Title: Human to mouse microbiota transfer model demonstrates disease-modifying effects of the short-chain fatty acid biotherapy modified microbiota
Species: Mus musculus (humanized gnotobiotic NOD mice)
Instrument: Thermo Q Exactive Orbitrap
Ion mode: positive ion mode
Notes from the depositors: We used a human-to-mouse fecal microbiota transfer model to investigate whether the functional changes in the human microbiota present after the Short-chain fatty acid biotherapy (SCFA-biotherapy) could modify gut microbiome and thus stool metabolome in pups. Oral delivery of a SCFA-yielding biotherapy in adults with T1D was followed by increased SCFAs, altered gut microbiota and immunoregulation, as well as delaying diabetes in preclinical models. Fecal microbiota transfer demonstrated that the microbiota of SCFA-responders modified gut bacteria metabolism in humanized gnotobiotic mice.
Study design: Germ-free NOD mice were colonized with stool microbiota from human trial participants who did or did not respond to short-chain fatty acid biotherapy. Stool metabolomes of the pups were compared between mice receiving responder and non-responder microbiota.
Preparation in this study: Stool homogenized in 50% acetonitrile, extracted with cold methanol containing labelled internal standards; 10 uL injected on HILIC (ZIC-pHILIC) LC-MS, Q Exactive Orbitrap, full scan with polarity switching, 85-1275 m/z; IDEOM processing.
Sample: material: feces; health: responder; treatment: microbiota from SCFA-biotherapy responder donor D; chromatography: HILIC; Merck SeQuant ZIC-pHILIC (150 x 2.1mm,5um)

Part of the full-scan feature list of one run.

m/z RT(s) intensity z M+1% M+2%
150.0765 823 1.7e6 - - -
316.1149 823 1.0e6 - - -
214.0717 824 4.9e6 1 12 -
264.0719 824 4.2e6 1 10 -
132.0659 824 3.2e6 - - -
169.0742 824 2.1e6 - - -
240.0984 824 1.9e6 - - -
300.1674 824 1.7e6 - - -
348.0708 824 1.5e6 - - -
288.1211 824 1.5e6 - - -
378.1764 824 1.4e6 - - -
396.1877 824 9.8e5 - - -
95.0601 825 1.8e6 - - -
168.0491 825 1.7e6 - - -
314.1364 825 1.1e6 - - -
375.1769 825 1.0e6 - - -
184.0723 826 2.3e6 - - -
138.0553 826 1.6e6 - - -
294.1817 826 1.2e6 - - -
145.0976 826 1.2e6 - - -
168.0580 826 1.0e6 - - -
168.0922 827 1.5e6 - - -
458.1886 827 1.4e6 - - -
254.1139 829 9.8e5 - - -
332.1326 830 1.9e6 - - -
417.1990 831 3.5e6 - - -
296.1355 831 1.6e6 - - -
148.0972 832 4.4e6 - - -
187.1083 832 2.6e6 - - -
242.1340 832 1.6e6 - - -
244.1297 833 1.6e6 - - -
351.2285 833 1.4e6 - - -
476.2360 833 1.3e6 - - -
403.1944 833 1.1e6 - - -
309.1815 834 2.4e6 - - -
277.1040 834 1.7e6 - - -
283.1645 834 1.6e6 - - -
173.0927 834 1.6e6 - - -
205.0690 834 1.4e6 - - -
132.1022 834 4.4e6 - - -
294.1062 834 3.8e6 - - -
192.0871 834 2.6e6 - - -
227.1397 834 1.8e6 - - -
316.1506 835 3.8e6 - - -
274.1881 835 3.7e6 - - -
178.1080 835 2.2e6 - - -
229.0822 835 1.5e6 - - -
312.1557 835 1.1e6 - - -
322.1765 836 3.2e6 - - -
313.1761 836 3.0e6 - - -
257.1250 836 1.4e6 - - -
308.1541 836 1.2e6 - - -
329.1323 836 1.2e6 - - -
230.1134 837 3.0e6 - - -
258.1334 838 2.2e6 - - -
191.1034 838 1.2e6 - - -
300.1922 839 4.0e6 1 16 -
373.1730 839 3.6e6 1 20 -
226.0828 839 2.0e6 - - -
352.1730 839 1.3e6 - - -
250.1291 840 5.2e6 1 9 -
162.1129 841 2.1e6 - - -
218.1028 841 1.9e6 - - -
232.1186 841 1.4e6 - - -
319.1626 841 1.1e6 - - -
416.2145 842 1.8e6 - - -
387.1885 842 1.1e6 - - -
238.0717 843 4.6e6 1 14 -
178.0716 843 1.8e6 - - -
261.1447 843 1.7e6 - - -
369.1884 843 1.6e6 - - -
280.0920 843 1.4e6 - - -
492.2275 843 1.1e6 2 61 -
246.1817 844 2.8e6 - - -
393.1508 844 1.0e6 - - -
382.1707 844 1.2e6 - - -
382.1975 844 1.1e6 - - -
284.1606 844 1.1e6 - - -
192.0661 845 5.2e6 - - -
278.0640 845 2.8e6 - - -
208.6114 845 1.6e6 - - -
314.1237 845 1.1e6 - - -
227.0645 845 1.1e6 - - -
130.0977 846 2.1e6 - - -
347.1814 846 1.5e6 - - -
250.0927 846 1.1e6 - - -
368.1552 847 1.3e6 - - -
474.1741 848 3.2e6 - - -
246.1090 848 2.9e6 - - -
343.1494 848 1.3e6 - - -
294.1669 848 1.3e6 - - -
209.0928 849 3.6e6 - - -
223.0928 849 1.4e6 - - -
245.0754 849 1.4e6 - - -
188.0924 849 1.2e6 - - -
341.1026 849 1.2e6 - - -
177.0956 849 9.7e5 - - -
233.0639 850 1.6e6 - - -
274.1495 850 1.0e6 - - -
245.1137 851 2.7e6 - - -
241.1184 851 1.2e6 - - -
210.0976 851 1.2e6 - - -
276.1926 852 3.9e6 1 18 -
230.1228 852 1.0e6 - - -
263.1243 853 2.6e6 - - -
254.1503 853 1.2e6 - - -
298.1493 854 1.4e6 - - -
189.0877 854 1.1e6 - - -
233.1137 855 2.3e6 - - -
313.1378 855 2.0e6 - - -
321.1298 855 1.8e6 - - -
353.1715 855 1.1e6 - - -
406.2192 855 1.0e6 - - -
423.2250 855 1.0e6 - - -
333.1654 855 1.2e6 - - -
448.1942 855 1.0e6 - - -
348.1451 856 4.0e6 1 20 -
232.0823 856 2.1e6 - - -
426.1988 856 1.3e6 - - -
271.1291 857 2.5e6 - - -
174.0879 858 4.3e6 - - -
379.1831 858 4.1e6 1 34 -
198.0439 858 2.1e6 - - -
385.2448 858 1.0e6 - - -
240.1085 858 1.0e6 - - -
394.2088 858 9.9e5 - - -
401.1669 858 9.9e5 - - -
270.1536 858 9.8e5 - - -
228.0508 859 4.0e6 1 14 -
273.1082 859 2.8e6 - - -
220.0822 859 2.4e6 - - -
88.0393 859 2.1e6 - - -
492.1843 859 1.7e6 - - -
295.1140 860 2.6e6 - - -
325.1761 860 1.2e6 - - -
311.1604 861 3.3e6 1 25 -
386.1921 861 1.7e6 - - -
435.1984 861 9.7e5 - - -
274.1041 862 3.6e6 - - -
154.0979 862 2.0e6 - - -
430.1833 862 1.1e6 - - -
415.1716 863 1.3e6 - - -
148.0812 863 1.3e6 - - -
384.2131 864 3.2e6 - - -
302.1705 864 2.4e6 - - -
352.1874 864 1.9e6 1 26 -
279.1554 864 1.8e6 - - -
332.1615 864 1.7e6 - - -
341.1703 864 1.6e6 - - -
285.1574 864 1.6e6 - - -
247.1292 864 1.2e6 - - -
365.1822 865 2.5e6 - - -
466.2304 865 1.3e6 - - -
256.0934 865 5.2e6 1 15 -
172.0609 865 4.3e6 1 8 -
329.1711 865 2.7e6 - - -
240.1435 865 1.3e6 - - -
255.0977 865 1.2e6 - - -
184.0724 865 1.1e6 - - -
313.1149 866 1.4e6 - - -
300.1309 866 1.4e6 - - -
302.1540 866 1.3e6 - - -
164.0922 867 2.5e6 - - -
249.1451 867 2.3e6 - - -
359.1568 867 1.2e6 - - -
309.1298 867 1.1e6 - - -
398.2043 867 1.1e6 - - -
356.1816 868 4.7e6 1 20 -
218.0666 868 3.1e6 - - -
236.1862 868 2.7e6 - - -
361.1729 868 1.6e6 - - -
324.1557 868 1.5e6 - - -
144.0659 868 1.3e6 - - -
289.1392 868 1.3e6 - - -
196.0822 869 3.3e6 - - -
432.1723 869 9.9e5 - - -
148.0484 870 1.2e6 - - -
262.0923 870 1.2e6 - - -
251.1121 870 1.2e6 - - -
330.1763 870 1.1e6 - - -
125.0762 871 4.3e6 - - -
208.0723 871 3.2e6 - - -
178.0592 871 1.7e6 - - -
244.0932 871 1.6e6 - - -
337.2131 871 1.3e6 - - -
266.0963 872 1.3e6 - - -
293.1712 872 1.3e6 - - -
165.0884 873 3.0e6 - - -
253.1202 873 3.0e6 - - -
161.0924 873 2.0e6 - - -
148.0728 873 1.3e6 - - -
157.0742 873 1.2e6 - - -
201.0377 873 1.0e6 - - -
446.1525 874 2.0e6 - - -
228.0984 874 1.7e6 - - -
272.1125 874 1.5e6 - - -
333.1790 874 1.2e6 - - -
355.1858 875 1.6e6 - - -
234.1090 875 1.4e6 - - -
371.1814 875 1.3e6 - - -
148.0729 875 1.3e6 - - -
312.1563 875 1.1e6 - - -
343.1984 876 3.0e6 - - -
220.1185 876 2.6e6 - - -
421.1456 876 1.7e6 - - -
166.0867 876 1.1e6 - - -
178.1080 876 2.9e6 - - -
156.0661 876 2.0e6 - - -
292.1393 876 1.8e6 - - -
280.1032 876 1.2e6 - - -
434.2247 876 1.0e6 - - -
218.1138 877 1.2e6 - - -
431.1655 878 2.0e6 - - -
383.1170 878 1.1e6 - - -
203.1033 879 3.6e6 - - -
202.0716 879 1.7e6 - - -
248.1134 880 2.1e6 - - -
230.1331 881 4.4e6 - - -
398.1933 881 1.1e6 - - -
412.1828 881 1.1e6 - - -
295.1658 881 9.9e5 - - -
427.1831 882 1.9e6 1 36 -
194.1029 882 1.4e6 - - -
216.0983 882 1.3e6 - - -
298.1766 883 5.1e6 1 18 -
204.0985 883 4.5e6 - - -
257.1136 883 1.6e6 - - -
385.1246 884 1.6e6 - - -
300.1194 884 1.1e6 - - -
317.1464 885 3.2e6 1 22 -
270.1191 885 1.1e6 - - -
278.1237 886 4.3e6 - - -
373.1607 886 1.1e6 - - -
94.0622 887 4.6e6 - - -
364.1876 887 1.6e6 - - -
396.1888 887 1.5e6 - - -
211.1081 887 1.1e6 - - -
315.1156 887 9.8e5 - - -
282.1565 887 1.7e6 - - -
529.2632 887 1.4e6 - - -
331.1260 888 5.2e6 1 20 -
219.1345 888 2.4e6 - - -
315.1544 888 2.2e6 - - -
148.0837 888 2.0e6 - - -
400.2102 888 1.3e6 - - -
319.1498 888 1.0e6 - - -
410.1662 889 2.5e6 - - -
314.1356 889 1.2e6 - - -
273.1293 890 1.1e6 - - -
206.1029 891 4.7e6 1 15 -
259.1404 891 3.1e6 - - -
247.0929 891 2.3e6 - - -
149.0581 891 1.8e6 - - -
267.0984 892 3.3e6 - - -
324.1559 892 1.6e6 - - -
287.1362 892 1.5e6 - - -
292.0856 892 1.5e6 - - -
228.1431 892 1.3e6 - - -
246.0612 892 9.7e5 - - -
170.0428 893 3.5e6 - - -
328.1870 893 1.6e6 - - -
192.0249 893 1.4e6 - - -
586.2831 893 1.0e6 - - -
348.1287 894 5.2e6 1 20 -
148.0448 894 2.2e6 - - -
337.1608 894 1.9e6 - - -
268.1034 894 1.5e6 - - -
230.0961 894 1.4e6 - - -
227.0345 894 1.2e6 - - -
132.1021 894 1.2e6 - - -
395.2294 894 1.1e6 - - -
158.0452 894 1.1e6 - - -
154.0746 895 4.4e6 - - -
301.1389 895 3.9e6 - - -
148.0732 895 3.5e6 - - -
367.2226 895 2.0e6 - - -
256.1184 895 1.7e6 - - -
280.1397 895 1.7e6 - - -
275.1435 895 1.4e6 - - -
434.2148 895 1.3e6 - - -
487.2156 895 1.0e6 - - -
148.0126 895 9.7e5 - - -
308.0647 896 4.9e6 - - -
148.0715 896 2.3e6 - - -
300.1642 897 3.6e6 - - -
226.0827 897 3.0e6 - - -
351.1763 897 2.5e6 - - -
112.0507 897 2.1e6 - - -
160.1084 897 1.9e6 - - -
432.2466 897 1.5e6 - - -
310.1138 897 3.0e6 - - -
393.1874 897 1.5e6 - - -
453.2085 897 1.2e6 - - -
289.1876 898 1.2e6 - - -
304.1871 898 1.1e6 - - -
317.2226 898 1.1e6 - - -
176.0559 899 3.2e6 - - -
244.1660 899 1.9e6 - - -
228.0511 899 1.5e6 - - -
314.1729 899 1.0e6 - - -
343.1627 899 9.7e5 - - -
432.2096 899 9.7e5 - - -
258.1566 899 9.7e5 - - -
316.1873 900 2.2e6 - - -
360.1877 900 2.0e6 - - -
147.0892 900 1.4e6 - - -
172.1085 900 1.0e6 - - -
201.0876 900 9.7e5 - - -
206.0454 901 3.3e6 - - -
282.1082 901 2.9e6 - - -
369.2136 901 2.5e6 1 25 -
445.1932 901 2.2e6 - - -
283.1289 901 1.8e6 - - -
358.2093 901 1.3e6 - - -
101.0711 901 1.1e6 - - -
290.1357 902 3.9e6 1 13 -
365.1058 902 3.7e6 - - -
288.1203 902 2.4e6 - - -
293.1348 902 1.3e6 - - -
264.0484 902 1.2e6 - - -
359.1568 902 1.2e6 - - -
242.0664 902 1.1e6 - - -
127.0393 902 1.1e6 - - -
188.0560 903 4.5e6 1 11 -
466.2300 903 1.3e6 - - -
319.1632 903 1.2e6 - - -
169.0588 904 2.3e6 - - -
286.1248 904 1.2e6 - - -
147.0646 904 1.2e6 - - -
458.2658 904 1.2e6 - - -
136.0640 905 4.4e6 - - -
236.1246 905 2.6e6 - - -
332.1820 905 2.1e6 - - -
147.0958 905 2.0e6 - - -
416.2148 905 1.5e6 - - -
307.1659 905 1.1e6 - - -
173.0926 905 1.0e6 - - -
145.0499 906 1.9e6 - - -
296.1609 906 1.5e6 - - -
185.0329 906 1.2e6 - - -
294.1467 906 1.0e6 - - -
250.0823 906 9.7e5 - - -
120.0658 907 4.7e6 - - -
264.1084 907 2.5e6 - - -
243.1092 907 1.8e6 - - -
272.1724 907 1.6e6 - - -
285.1434 907 1.5e6 - - -
383.1167 907 1.2e6 - - -
334.1604 908 2.1e6 1 22 -
333.1652 908 1.6e6 - - -
406.1321 908 1.6e6 - - -
325.1132 908 1.2e6 - - -
249.1085 908 1.1e6 - - -
262.1403 908 4.2e6 - - -
303.1781 908 9.8e5 - - -
398.2046 909 2.2e6 - - -
312.0831 910 4.2e6 1 14 -
311.1605 910 1.7e6 - - -
241.0822 910 1.7e6 - - -
335.0645 910 1.4e6 - - -
425.2402 910 1.4e6 - - -
231.1092 910 1.0e6 - - -
318.1304 911 2.5e6 - - -
384.1509 911 2.1e6 - - -
342.1262 911 1.3e6 - - -
358.1013 912 1.2e6 - - -
387.1764 912 1.1e6 - - -
354.2027 913 3.4e6 - - -
313.1394 914 1.1e6 - - -
244.2024 915 4.1e6 - - -
174.0878 915 2.7e6 - - -
376.1842 915 1.9e6 - - -
139.0556 915 1.5e6 - - -
173.0215 915 1.4e6 - - -
291.1550 916 1.9e6 - - -
372.2325 916 1.5e6 - - -
116.0344 916 1.4e6 - - -
399.2266 916 1.3e6 - - -
245.1137 918 2.6e6 - - -
430.1934 918 9.8e5 - - -
234.1090 919 1.4e6 - - -
405.1719 919 1.2e6 - - -
118.0952 919 4.3e6 - - -
219.0981 919 2.4e6 - - -
501.2303 919 1.8e6 - - -
315.1790 919 1.8e6 - - -
132.0771 919 1.1e6 - - -
86.0600 919 9.7e5 - - -
118.0692 920 1.6e6 - - -
118.1191 920 1.4e6 - - -
289.1515 920 1.1e6 - - -
260.1246 921 3.1e6 - - -
205.0825 922 4.0e6 - - -
248.0592 922 1.8e6 - - -
386.2042 922 1.1e6 - - -
326.1715 922 1.1e6 - - -
275.1360 923 2.4e6 1 24 -
130.1593 923 2.3e6 - - -
232.0457 923 2.0e6 - - -
119.0837 923 2.0e6 - - -
